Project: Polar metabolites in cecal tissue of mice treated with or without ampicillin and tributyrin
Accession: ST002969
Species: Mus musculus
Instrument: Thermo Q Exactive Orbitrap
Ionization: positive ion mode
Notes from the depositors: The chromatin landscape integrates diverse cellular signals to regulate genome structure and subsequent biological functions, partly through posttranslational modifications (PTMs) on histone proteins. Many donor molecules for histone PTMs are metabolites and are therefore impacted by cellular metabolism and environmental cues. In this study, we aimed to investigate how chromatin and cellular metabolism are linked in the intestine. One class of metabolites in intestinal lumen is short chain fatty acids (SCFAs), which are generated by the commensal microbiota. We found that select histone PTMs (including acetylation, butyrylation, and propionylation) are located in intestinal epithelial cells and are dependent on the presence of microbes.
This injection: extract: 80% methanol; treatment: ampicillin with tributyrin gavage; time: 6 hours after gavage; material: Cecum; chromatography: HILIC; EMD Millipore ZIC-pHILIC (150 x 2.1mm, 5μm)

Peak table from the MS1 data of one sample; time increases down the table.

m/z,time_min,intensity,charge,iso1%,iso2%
173.133,2.10,2.7e5,-,-,-
107.085,2.10,2.4e5,-,-,-
354.337,2.10,2.4e5,1,20,-
191.143,2.10,2.3e5,1,15,-
310.311,2.10,2.1e5,-,-,-
200.165,2.10,2.0e5,-,-,-
209.177,2.10,2.0e5,-,-,-
95.085,2.10,1.9e5,-,-,-
430.389,2.10,1.8e5,1,25,-
421.271,2.10,1.5e5,1,19,-
215.128,2.10,1.4e5,-,-,-
163.148,2.10,1.3e5,-,-,-
433.353,2.10,1.3e5,-,-,-
57.069,2.10,1.2e5,-,-,-
416.374,2.10,1.2e5,-,-,-
380.337,2.10,1.2e5,-,-,-
383.331,2.10,1.1e5,1,32,-
385.346,2.10,1.1e5,-,-,-
254.211,2.10,1.0e5,-,-,-
366.373,2.10,1.0e5,-,-,-
424.365,2.10,9.4e4,-,-,-
123.117,2.10,8.5e4,-,-,-
371.316,2.10,8.1e4,-,-,-
227.164,2.10,7.8e4,-,-,-
401.341,2.10,7.5e4,-,-,-
386.327,2.10,7.5e4,-,-,-
418.352,2.10,7.5e4,-,-,-
125.096,2.10,7.0e4,-,-,-
386.209,2.10,7.0e4,-,-,-
57.070,2.10,6.5e4,-,-,-
427.357,2.10,6.5e4,-,-,-
149.132,2.10,6.1e4,-,-,-
421.317,2.10,6.0e4,-,-,-
343.154,2.10,5.9e4,-,-,-
170.154,2.10,5.8e4,-,-,-
328.321,2.10,5.8e4,-,-,-
540.447,2.10,7.3e5,-,-,-
628.499,2.10,7.1e5,1,32,-
570.457,2.10,6.4e5,-,-,-
526.431,2.10,5.0e5,-,-,-
614.483,2.10,5.0e5,-,-,-
751.512,2.10,4.9e5,-,-,-
608.474,2.10,4.7e5,-,-,-
672.526,2.10,4.7e5,-,-,-
642.514,2.10,4.6e5,-,-,-
447.169,2.10,4.4e5,-,-,-
468.405,2.10,4.2e5,-,-,-
452.395,2.10,4.2e5,-,-,-
615.956,2.10,4.1e5,-,-,-
752.517,2.10,4.0e5,-,-,-
542.207,2.10,4.0e5,-,-,-
659.481,2.10,3.9e5,2,69,-
612.504,2.10,3.7e5,-,-,-
552.535,2.10,3.4e5,-,-,-
576.411,2.10,3.3e5,-,-,-
525.179,2.10,3.2e5,-,-,-
690.458,2.10,3.0e5,-,-,-
488.358,2.10,2.8e5,-,-,-
439.282,2.10,2.4e5,-,-,-
359.316,2.13,7.6e5,1,22,-
330.246,2.13,5.1e5,1,20,-
336.326,2.13,4.8e5,1,26,-
313.144,2.13,3.9e5,1,24,-
397.201,2.13,3.4e5,1,28,-
415.342,2.13,2.5e5,-,-,-
320.207,2.13,2.4e5,1,17,-
414.322,2.13,2.2e5,1,33,-
388.342,2.13,2.2e5,1,21,-
72.974,2.13,2.1e5,-,-,-
91.054,2.13,1.8e5,-,-,-
334.253,2.13,1.3e5,-,-,-
198.149,2.13,9.6e4,-,-,-
368.316,2.13,7.9e4,-,-,-
181.159,2.13,7.4e4,-,-,-
216.160,2.13,7.4e4,-,-,-
408.369,2.13,7.4e4,-,-,-
361.201,2.13,6.7e4,-,-,-
186.004,2.13,6.2e4,-,-,-
628.183,2.13,6.9e5,-,-,-
816.642,2.13,6.4e5,-,-,-
823.603,2.13,6.0e5,-,-,-
820.584,2.13,5.6e5,-,-,-
460.269,2.13,5.0e5,-,-,-
504.426,2.13,3.9e5,-,-,-
438.379,2.13,3.6e5,-,-,-
804.591,2.13,3.2e5,-,-,-
387.310,2.16,6.0e5,1,18,-
357.300,2.16,5.0e5,1,21,-
405.321,2.16,3.8e5,1,20,-
295.118,2.16,2.5e5,1,17,-
299.149,2.16,1.6e5,-,-,-
133.065,2.16,1.4e5,-,-,-
370.295,2.16,1.1e5,-,-,-
324.290,2.16,1.1e5,-,-,-
165.076,2.16,1.0e5,-,-,-
336.311,2.16,9.5e4,-,-,-
398.241,2.16,9.4e4,-,-,-
394.353,2.16,8.1e4,-,-,-
437.194,2.16,7.4e4,-,-,-
326.305,2.16,7.2e4,-,-,-
